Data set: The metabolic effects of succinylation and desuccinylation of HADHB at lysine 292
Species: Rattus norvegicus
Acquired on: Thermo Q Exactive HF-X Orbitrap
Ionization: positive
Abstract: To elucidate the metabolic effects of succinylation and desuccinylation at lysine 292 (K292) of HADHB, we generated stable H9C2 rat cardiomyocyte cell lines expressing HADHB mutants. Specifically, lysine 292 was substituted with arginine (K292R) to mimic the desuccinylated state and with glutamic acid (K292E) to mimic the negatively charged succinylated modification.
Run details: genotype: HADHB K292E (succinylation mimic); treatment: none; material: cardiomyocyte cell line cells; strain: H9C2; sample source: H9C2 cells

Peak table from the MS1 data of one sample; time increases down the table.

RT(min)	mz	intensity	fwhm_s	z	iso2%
9.61	144.0807	6.3e5	10	-	-
9.62	106.5394	7.5e5	32	-	-
9.62	163.1261	7.2e5	10	-	-
9.62	508.0044	6.5e5	9	-	-
9.62	200.1730	5.9e5	12	-	-
9.63	249.1852	6.4e5	4	-	-
9.66	115.0504	8.7e5	8	-	-
9.66	158.0813	6.1e5	6	-	-
9.67	102.0384	6.1e5	17	-	-
9.67	181.0150	6.0e5	10	-	-
9.67	308.0911	5.9e5	9	-	-
9.67	75.0576	5.9e5	7	-	-
9.68	149.0596	7.4e5	20	-	-
9.68	97.5342	6.3e5	8	-	-
9.68	93.1408	6.0e5	29	-	-
9.70	252.9669	7.6e5	7	-	-
9.70	239.1627	6.8e5	18	-	-
9.70	167.1428	6.6e5	15	-	-
9.70	179.1065	6.0e5	16	-	-
9.71	109.9791	9.4e5	28	-	-
9.71	127.0868	6.6e5	10	-	-
9.71	111.0253	6.2e5	5	-	-
9.72	211.9408	8.9e5	26	-	-
9.72	126.0219	7.7e5	20	-	-
9.72	163.0752	7.6e5	29	-	-
9.72	88.1127	6.0e5	13	-	-
9.73	172.1334	7.3e5	8	-	-
9.75	274.0916	5.9e5	10	-	-
9.76	118.0469	6.2e5	6	-	-
9.77	212.9932	7.0e5	11	-	-
9.78	75.0573	9.1e5	11	-	-
9.80	106.0655	7.2e5	12	-	-
9.80	118.9842	6.6e5	10	-	-
9.80	108.5179	6.0e5	5	-	-
9.81	84.0448	5.6e6	37	-	-
9.81	111.0253	6.4e5	8	-	-
9.82	268.0627	8.3e5	33	-	-
9.82	113.1076	8.0e5	4	-	-
9.83	172.1697	8.0e5	23	-	-
9.83	142.0346	6.4e5	10	-	-
9.85	227.2002	8.7e5	20	-	-
9.85	104.0429	7.0e5	9	-	-
9.86	132.5364	6.0e5	7	-	-
9.87	610.1795	1.3e6	6	-	-
9.87	521.1351	7.0e5	10	-	-
9.87	177.9805	6.6e5	13	-	-
9.87	137.0253	5.9e5	9	-	-
9.88	274.2734	7.2e5	4	-	-
9.90	199.1326	6.1e5	6	-	-
